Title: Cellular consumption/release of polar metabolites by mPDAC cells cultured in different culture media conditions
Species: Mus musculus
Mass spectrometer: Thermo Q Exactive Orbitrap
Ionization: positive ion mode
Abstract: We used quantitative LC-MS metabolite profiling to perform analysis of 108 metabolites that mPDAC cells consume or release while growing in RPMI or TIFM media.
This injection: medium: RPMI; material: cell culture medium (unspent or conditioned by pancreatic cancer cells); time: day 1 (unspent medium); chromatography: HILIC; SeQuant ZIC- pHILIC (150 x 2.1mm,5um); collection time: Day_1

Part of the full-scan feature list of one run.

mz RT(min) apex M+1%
318.124 10.69 8.4e4 -
213.124 10.69 8.0e4 -
865.329 10.69 7.7e4 -
350.418 10.69 7.6e4 -
503.163 10.69 5.9e4 -
325.171 10.71 2.2e5 -
280.134 10.71 1.1e5 -
151.063 10.71 8.5e4 -
273.120 10.71 7.4e4 -
169.098 10.71 6.8e4 -
188.092 10.73 6.3e4 -
199.991 10.73 4.2e4 -
258.139 10.75 1.2e5 -
340.349 10.75 5.7e4 -
213.090 10.77 2.2e5 -
113.159 10.77 2.2e5 -
104.096 10.77 2.1e5 -
172.097 10.77 1.1e5 -
274.093 10.77 8.8e4 -
200.129 10.77 6.3e4 -
133.069 10.77 5.9e4 -
145.986 10.77 5.5e4 -
152.034 10.77 4.6e4 -
394.353 10.77 4.3e4 -
321.151 10.79 3.8e5 -
237.137 10.79 1.8e5 -
332.096 10.79 1.7e5 -
235.072 10.79 1.1e5 -
317.167 10.79 9.3e4 -
254.144 10.79 6.6e4 -
299.185 10.79 5.7e4 -
260.161 10.79 5.6e4 -
98.835 10.79 5.5e4 -
159.487 10.79 5.4e4 -
188.445 10.79 4.8e4 -
285.169 10.81 4.6e5 -
283.154 10.81 3.5e5 -
276.120 10.81 3.3e5 -
178.092 10.81 3.0e5 -
204.005 10.81 1.5e5 -
647.128 10.81 1.2e5 -
103.062 10.81 8.8e4 -
669.110 10.81 7.1e4 -
151.097 10.81 6.6e4 -
240.171 10.81 6.1e4 -
440.386 10.81 5.6e4 -
256.176 10.81 5.3e4 -
523.471 10.81 5.2e4 -
228.135 10.81 5.2e4 -
344.228 10.81 5.2e4 -
221.040 10.81 4.9e4 -
287.221 10.81 4.2e4 -
109.124 10.83 5.6e5 -
76.076 10.83 1.9e5 -
195.122 10.83 1.5e5 -
134.081 10.83 1.1e5 -
209.178 10.83 9.1e4 -
153.084 10.83 8.5e4 -
122.081 10.83 7.9e4 -
130.061 10.83 6.9e4 -
93.065 10.83 6.2e4 -
438.380 10.83 5.8e4 -
230.124 10.83 5.7e4 -
87.055 10.83 4.8e4 -
278.212 10.83 4.8e4 -
112.157 10.85 3.3e5 -
182.085 10.85 2.1e5 -
114.161 10.85 1.4e5 -
110.072 10.85 1.2e5 -
313.200 10.85 8.9e4 -
638.199 10.85 8.8e4 -
342.203 10.85 7.8e4 -
96.096 10.85 7.6e4 -
201.113 10.85 5.9e4 -
350.414 10.85 5.7e4 -
377.146 10.87 2.5e5 -
625.146 10.87 1.8e5 -
642.173 10.87 1.5e5 -
384.323 10.87 1.2e5 -
104.100 10.87 1.2e5 -
322.911 10.87 1.0e5 -
104.114 10.87 1.0e5 -
305.146 10.87 9.2e4 -
106.972 10.87 7.6e4 -
293.223 10.87 7.4e4 -
104.080 10.87 6.9e4 -
113.174 10.87 6.8e4 -
186.107 10.87 6.6e4 -
278.249 10.87 5.3e4 -
159.490 10.87 4.7e4 -
246.134 10.87 4.6e4 -
128.954 10.89 3.7e5 -
113.160 10.89 2.3e5 -
191.141 10.89 8.8e4 -
104.097 10.91 1.5e5 -
106.112 10.91 1.4e5 -
104.116 10.91 9.8e4 -
115.168 10.91 9.1e4 -
113.154 10.91 8.1e4 -
131.082 10.91 4.6e4 -
182.118 10.91 4.3e4 -
113.160 10.93 2.4e5 -
351.152 10.93 2.3e5 -
113.167 10.93 2.2e5 -
400.888 10.93 1.3e5 -
360.151 10.93 8.9e4 -
193.095 10.93 6.9e4 -
482.406 10.93 5.6e4 -
286.153 10.95 3.6e5 -
263.136 10.95 3.0e5 -
365.106 10.95 2.1e5 -
189.135 10.95 1.8e5 -
275.174 10.95 9.4e4 -
277.095 10.95 6.3e4 -
360.324 10.95 5.7e4 -
234.186 10.95 5.4e4 -
82.048 10.95 5.4e4 -
198.124 10.95 5.1e4 -
154.087 10.95 4.6e4 -
256.783 10.95 4.6e4 -
680.480 10.95 4.4e4 -
238.119 10.95 4.0e4 -
122.071 10.97 6.3e5 -
261.122 10.97 4.0e5 20
140.082 10.97 7.4e4 -
157.170 10.97 5.8e4 -
388.343 10.97 4.6e4 -
74.097 10.99 5.7e5 -
332.134 10.99 1.5e5 -
372.191 10.99 9.2e4 -
316.189 10.99 7.5e4 -
282.170 10.99 7.3e4 -
106.046 10.99 6.3e4 -
168.946 10.99 5.3e4 -
647.459 10.99 5.1e4 -
392.288 10.99 5.1e4 -
358.224 10.99 5.0e4 -
307.162 10.99 4.6e4 -
189.149 10.99 4.1e4 -
310.152 11.01 4.4e5 -
306.978 11.01 2.1e5 -
300.108 11.01 1.4e5 -
203.053 11.01 8.7e4 -
156.084 11.01 7.8e4 -
405.200 11.01 7.2e4 -
250.052 11.01 7.1e4 -
115.088 11.01 6.6e4 -
210.113 11.01 6.1e4 -
92.071 11.01 6.1e4 -
416.216 11.01 5.5e4 -
242.159 11.01 5.1e4 -
244.080 11.01 4.8e4 -
318.301 11.01 4.7e4 -
256.176 11.01 4.1e4 -
284.996 11.03 3.9e5 -
240.128 11.03 2.5e5 -
266.110 11.03 1.2e5 -
324.219 11.03 1.1e5 -
163.098 11.03 1.0e5 -
160.181 11.03 8.0e4 -
104.075 11.03 6.9e4 -
268.111 11.03 6.8e4 -
195.155 11.03 6.0e4 -
553.915 11.03 5.0e4 -
284.161 11.03 5.0e4 -
142.098 11.03 4.7e4 -
315.159 11.03 4.5e4 -
180.075 11.03 4.4e4 -
163.076 11.03 4.1e4 -
242.035 11.05 4.1e5 -
271.028 11.05 1.7e5 -
306.188 11.05 8.5e4 -
440.385 11.05 6.0e4 -
131.163 11.05 5.1e4 -
186.113 11.05 4.2e4 -
314.215 11.07 1.8e5 -
271.182 11.07 1.7e5 -
278.988 11.07 1.4e5 -
242.030 11.07 6.6e4 -
277.151 11.07 6.6e4 -
286.209 11.07 6.5e4 -
243.035 11.07 5.4e4 -
294.207 11.07 4.9e4 -
210.088 11.07 4.8e4 -
131.092 11.07 4.8e4 -
120.012 11.07 4.7e4 -
240.168 11.09 3.8e5 -
232.141 11.09 2.4e5 -
318.199 11.09 1.6e5 -
299.196 11.09 1.2e5 -
302.148 11.09 1.1e5 -
271.190 11.09 8.3e4 -
212.161 11.09 7.3e4 -
244.130 11.09 7.1e4 -
138.056 11.09 6.6e4 -
231.098 11.09 6.3e4 -
194.129 11.09 5.3e4 -
303.179 11.09 5.0e4 -
177.070 11.09 4.8e4 -
149.081 11.09 4.2e4 -
